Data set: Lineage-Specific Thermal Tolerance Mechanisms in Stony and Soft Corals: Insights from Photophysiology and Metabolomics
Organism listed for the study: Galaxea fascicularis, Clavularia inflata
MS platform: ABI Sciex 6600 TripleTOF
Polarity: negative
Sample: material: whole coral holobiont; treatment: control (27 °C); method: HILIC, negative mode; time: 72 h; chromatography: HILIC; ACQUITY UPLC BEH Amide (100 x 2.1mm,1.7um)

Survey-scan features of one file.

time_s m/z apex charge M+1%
253 378.997 1.6e3 1 30
253 665.271 1.8e3 1 33
254 236.991 9.9e3 1 24
254 283.027 3.4e3 - -
254 459.012 2.1e3 1 41
254 474.991 1.7e3 1 28
254 485.044 1.6e3 - -
255 374.990 1.9e4 - -
255 301.025 1.2e4 - -
255 317.002 9.8e3 - -
255 159.014 7.8e3 - -
255 332.980 4.7e3 1 14
255 303.023 4.2e3 - -
255 318.995 3.5e3 - -
256 441.013 1.7e3 1 29
257 174.992 1.5e4 1 5
257 372.175 8.9e3 1 20
257 302.027 4.2e3 - -
257 212.087 3.2e3 - -
257 746.406 2.3e3 - -
257 318.005 2.2e3 - -
257 375.994 2.1e3 - -
257 595.341 1.9e3 - -
257 1053.237 1.6e3 - -
258 343.035 2.0e4 - -
258 344.037 8.0e3 - -
258 345.034 7.5e3 1 27
258 430.085 4.3e3 1 38
258 259.014 3.6e3 - -
258 517.000 3.3e3 1 30
258 501.024 3.2e3 1 38
258 274.992 3.0e3 - -
258 299.005 2.3e3 1 22
258 446.061 2.3e3 - -
258 132.981 1.5e3 - -
258 272.098 1.7e4 1 27
258 288.075 1.6e4 1 11
258 256.058 5.4e3 - -
258 416.201 4.0e3 1 21
258 246.065 3.1e3 - -
258 258.056 2.1e3 - -
258 414.107 2.0e3 1 42
258 156.982 1.7e3 - -
259 138.019 3.8e3 - -
259 458.258 3.5e3 1 16
259 357.212 3.4e3 - -
259 444.244 3.2e3 - -
259 547.251 2.1e3 - -
259 152.995 1.9e3 - -
260 164.071 2.0e4 1 12
260 304.096 5.8e3 - -
260 544.315 3.9e3 - -
260 147.044 2.2e3 - -
260 174.042 2.2e3 - -
260 428.250 2.1e3 - -
260 247.165 2.4e4 1 15
260 283.163 5.4e3 - -
260 116.071 4.2e3 - -
260 129.681 3.0e3 - -
260 75.009 1.6e3 - -
261 102.056 9.1e3 - -
261 1112.718 2.5e4 1 53
261 763.470 1.5e4 - -
261 410.248 1.1e4 1 13
261 1036.547 2.2e3 1 49
262 518.258 1.1e4 1 24
262 764.464 3.3e3 1 28
263 646.389 7.5e3 1 24
263 903.493 4.0e3 1 58
263 786.415 3.9e3 1 33
263 919.474 3.4e3 1 33
263 802.394 3.1e3 1 28
263 1020.573 2.7e3 1 69
263 1137.649 2.4e3 1 69
263 1153.630 1.7e3 1 43
263 178.071 6.4e3 - -
263 318.103 4.2e3 - -
263 597.320 3.7e3 1 26
263 295.150 3.5e3 1 10
263 669.336 2.8e3 1 39
263 334.081 2.5e3 - -
263 552.259 2.3e3 1 40
263 685.315 2.2e3 1 30
263 568.235 1.7e3 1 28
265 319.112 5.3e3 - -
265 715.395 2.1e3 1 33
266 351.175 1.3e4 1 18
266 220.081 5.0e3 1 19
266 387.222 4.3e3 1 16
266 428.249 2.5e3 1 18
266 305.017 7.2e3 1 9
266 227.139 3.8e3 - -
266 60.017 3.3e3 - -
266 119.034 2.9e3 - -
266 187.072 2.9e3 - -
266 399.222 2.6e3 1 43
266 515.158 1.9e3 1 22
266 414.235 1.8e3 - -
266 455.137 1.8e3 1 16
266 501.265 1.6e3 1 39
266 328.186 1.6e3 - -
266 471.234 1.5e3 - -
266 179.055 1.5e3 - -
267 226.082 9.5e3 1 11
267 288.075 9.4e3 1 14
267 231.098 8.0e3 1 12
267 310.175 6.4e3 1 13
267 161.044 5.6e3 - -
267 177.040 5.3e3 - -
267 157.035 5.2e3 - -
267 273.099 3.0e3 - -
267 514.248 2.9e3 - -
267 515.279 1.5e3 - -
267 218.065 1.5e3 - -
267 200.392 1.5e3 - -
268 159.014 9.6e3 - -
268 146.045 3.3e3 - -
268 147.029 2.5e3 - -
268 246.064 2.0e3 - -
268 142.050 1.6e3 - -
268 222.097 6.0e3 1 10
268 394.979 1.8e3 1 29
268 626.347 1.8e3 - -
268 485.046 1.7e3 - -
268 610.354 1.7e3 - -
269 343.035 2.6e4 - -
269 374.990 2.5e4 1 12
269 301.025 1.5e4 - -
269 317.002 1.2e4 1 21
269 344.037 1.0e4 - -
269 236.991 1.0e4 - -
269 345.034 9.3e3 1 26
269 220.995 7.5e3 1 8
269 302.026 5.8e3 - -
269 303.023 5.4e3 1 18
269 517.000 4.8e3 1 28
269 256.058 3.6e3 - -
269 430.085 3.1e3 1 32
269 441.013 2.6e3 - -
269 413.203 2.6e3 - -
269 238.990 2.2e3 - -
269 446.063 1.9e3 - -
269 212.081 1.9e3 - -
269 469.097 1.6e3 - -
270 416.110 5.3e3 1 21
270 459.188 3.3e3 1 21
270 318.003 2.9e3 - -
270 459.012 2.5e3 1 42
270 378.996 2.1e3 1 24
270 156.982 1.9e3 - -
270 474.988 1.7e3 - -
270 315.038 1.7e3 - -
270 989.430 1.7e3 1 49
270 160.015 1.7e3 - -
270 344.073 1.6e3 - -
270 398.999 1.6e3 1 39
270 276.017 1.1e4 1 11
270 332.980 5.6e3 - -
270 501.023 4.3e3 1 36
270 299.004 3.0e3 1 14
270 474.991 2.2e3 - -
271 182.031 7.9e3 1 7
271 173.012 6.1e3 - -
271 139.025 5.7e3 - -
271 814.297 4.6e3 1 36
271 711.322 2.5e3 1 55
271 596.375 1.8e3 - -
271 456.992 1.5e3 - -
271 207.113 1.8e3 - -
272 402.094 1.1e4 1 18
272 365.120 9.4e3 1 33
272 189.103 7.9e3 1 10
272 187.108 5.9e3 - -
272 381.095 4.6e3 1 14
272 523.106 2.0e3 1 26
272 441.115 1.9e3 - -
272 659.370 1.7e3 - -
273 61.989 2.8e4 - -
273 686.953 5.2e3 2 82
273 309.110 4.0e3 - -
273 265.115 3.2e3 1 21
273 141.016 5.6e3 - -
273 405.175 2.2e3 - -
274 815.424 9.7e3 1 40
274 875.444 9.0e3 1 44
274 449.252 3.3e3 - -
274 899.512 2.1e3 - -
275 601.194 1.5e3 - -
275 174.992 2.0e4 - -
275 232.982 1.6e3 - -
276 142.015 1.7e3 1 14
276 158.041 1.6e3 - -
276 691.327 2.9e3 1 31
278 290.970 1.9e3 - -
278 261.016 1.7e3 - -
278 259.012 1.0e4 - -
278 274.992 3.9e3 1 16
278 148.043 3.6e3 - -
278 290.054 2.4e3 - -
280 787.391 1.1e4 1 42
280 287.170 2.1e3 - -
280 306.030 1.8e3 1 16
281 847.412 5.1e3 1 53
281 236.007 4.1e3 - -
281 238.992 2.9e3 - -
281 956.497 2.7e3 1 54
281 251.984 2.6e3 - -
281 331.023 2.5e3 - -
281 237.992 2.4e3 - -
281 309.041 2.1e3 - -
281 283.263 2.0e3 1 18
281 342.066 1.7e3 - -
281 393.996 1.5e3 - -
281 312.005 1.5e3 - -
281 185.021 2.1e3 - -
281 79.957 1.9e3 - -
282 248.187 1.9e3 - -
283 260.022 6.8e3 - -
283 176.001 6.1e3 - -
283 232.118 3.7e3 - -
283 250.037 2.0e3 - -
283 124.007 1.1e4 - -
284 128.035 2.0e4 1 5
284 283.028 6.1e3 - -
284 335.061 5.9e3 - -
284 368.108 5.7e3 - -
284 215.032 3.5e3 - -
284 308.097 3.3e3 - -
284 189.040 3.1e3 - -
284 317.049 2.3e3 1 23
284 346.031 1.7e3 - -
284 243.060 1.6e3 - -
284 146.045 1.6e3 - -
285 193.035 6.4e3 1 7
285 242.050 4.1e3 - -
285 586.317 3.9e3 1 21
285 381.083 2.9e3 1 28
285 199.070 1.8e3 - -
285 266.150 1.7e3 - -
285 366.106 8.5e3 - -
285 173.056 4.2e3 - -
285 155.046 3.1e3 - -
285 132.981 2.4e3 - -
286 363.072 4.1e3 - -
286 158.045 3.4e3 - -
286 663.273 1.5e4 1 34
286 1185.657 4.6e3 1 65
287 218.102 8.2e3 1 10
287 531.239 5.1e3 - -
287 175.023 4.9e3 - -
287 72.993 1.6e3 - -
288 369.117 5.3e3 1 9
288 295.059 1.6e4 1 11
288 181.071 3.0e3 - -
290 722.220 1.5e3 - -
290 210.088 1.1e4 1 10
290 670.424 2.4e3 - -
291 237.089 4.3e3 - -
291 253.092 4.1e3 - -
291 278.980 2.1e3 - -
291 161.044 1.9e3 - -
292 265.146 1.6e4 - -
292 179.055 1.5e4 - -
292 462.093 2.2e3 1 30
292 274.059 1.9e3 - -
292 437.071 1.6e3 1 22
293 258.082 3.2e3 1 21
293 216.033 2.1e3 - -
293 116.071 1.9e4 1 5
294 303.064 4.2e3 1 15
294 532.161 3.0e3 1 20
296 268.093 1.1e4 1 15
296 474.218 1.7e3 - -
297 158.119 2.0e3 - -
297 307.083 1.7e3 - -
298 119.034 1.3e4 1 4
298 247.061 1.1e4 1 10
298 223.007 5.3e3 - -
298 246.065 2.8e3 - -
298 295.116 1.9e3 - -
298 233.047 1.7e3 - -
298 402.113 5.1e3 1 13
299 405.196 4.5e3 1 22
299 456.291 2.7e3 1 26
299 383.100 2.2e3 - -
299 632.291 2.0e3 1 44
299 173.056 1.6e3 - -
300 158.044 2.7e3 - -
300 116.930 6.4e3 - -
300 227.963 1.7e3 - -
302 449.200 5.5e3 - -
303 283.117 2.2e3 - -
303 114.056 6.8e3 1 4
303 244.093 4.7e3 - -
303 415.127 4.6e3 - -
303 878.522 1.7e3 1 57
304 353.988 9.2e3 - -
305 194.905 5.1e3 - -
305 648.344 4.2e3 1 26
305 525.199 1.6e3 - -
305 226.083 1.8e3 - -
306 219.006 1.5e3 - -
307 304.032 9.7e3 1 10
307 642.177 5.5e3 - -
307 172.097 2.2e3 - -
307 158.081 7.3e3 1 6
307 487.249 1.8e3 1 20
308 679.302 5.4e3 1 28
309 245.149 1.2e4 1 10
309 200.092 4.6e3 - -
309 468.107 4.0e3 1 16
309 321.165 3.3e3 - -
309 259.165 3.1e3 - -
309 233.078 1.5e3 - -
310 319.185 5.3e3 1 10
310 667.134 2.0e3 - -
310 316.087 1.5e3 - -
310 358.070 1.6e3 - -
311 315.129 1.5e4 1 15
311 340.058 2.3e3 - -
311 493.202 2.2e3 1 26
312 668.315 2.8e4 1 34
312 253.092 1.2e4 1 9
312 514.259 9.5e3 1 29
312 476.233 8.3e3 - -
312 628.363 5.4e3 - -
312 229.082 3.3e3 - -
312 260.106 2.6e3 - -
312 442.229 1.6e3 - -
312 167.020 6.5e3 - -
312 114.936 4.0e3 - -
312 452.111 2.4e3 1 28
312 144.066 2.0e3 - -
312 160.097 1.7e3 - -
313 295.117 4.4e3 1 16
313 402.197 2.8e3 - -
313 396.123 2.2e3 1 29
313 782.347 2.0e3 1 31
313 485.244 1.7e3 - -
314 251.069 1.8e3 - -
315 491.134 9.6e3 1 18
315 548.239 4.3e3 1 19
315 428.139 4.1e3 - -
315 406.998 2.4e3 - -
315 241.011 1.6e3 - -
315 455.082 7.8e3 1 14
315 256.093 3.2e3 - -
315 560.872 1.8e3 - -
316 337.904 6.5e3 - -
316 194.905 4.9e3 - -
316 172.957 2.7e3 - -
316 154.947 2.1e3 - -
316 462.089 1.5e3 - -
316 437.072 1.0e4 1 13
316 339.902 2.7e3 - -
316 454.087 1.8e3 - -
317 388.100 2.2e3 - -
317 618.275 1.9e3 - -
317 619.271 1.7e3 - -
317 216.050 1.6e3 - -
318 344.007 1.1e4 - -
318 374.202 7.9e3 1 16
318 329.058 5.5e3 - -
318 307.078 4.0e3 - -
318 347.059 2.3e3 - -
318 226.071 2.2e4 1 12
318 348.054 1.3e4 1 15
318 200.092 1.2e4 1 9
318 511.152 1.1e4 - -
318 182.082 9.1e3 1 10
318 167.058 7.1e3 - -
318 243.313 5.8e3 - -
318 270.078 4.9e3 1 15
318 742.405 4.6e3 1 25
318 527.124 4.4e3 - -
318 569.247 4.1e3 1 38
318 266.063 3.3e3 - -
318 497.157 3.2e3 - -
318 185.069 1.9e3 - -
319 168.066 7.0e3 - -
319 282.036 2.7e3 - -
319 264.026 1.6e3 - -
320 418.064 3.3e3 - -
320 396.126 2.7e3 - -
320 419.062 1.3e4 1 14
320 205.083 1.6e3 - -
321 854.402 1.5e3 - -
321 264.053 3.0e3 - -
321 254.866 2.6e3 - -
321 238.885 2.0e3 - -
322 320.834 2.6e3 - -
323 358.195 1.5e3 - -
325 234.133 3.0e3 - -
325 473.983 2.6e3 - -
325 141.066 2.1e3 - -
325 516.788 1.7e3 - -
325 374.026 1.6e3 - -
325 535.751 1.6e3 - -
325 160.098 1.6e3 - -
326 536.737 9.2e3 - -
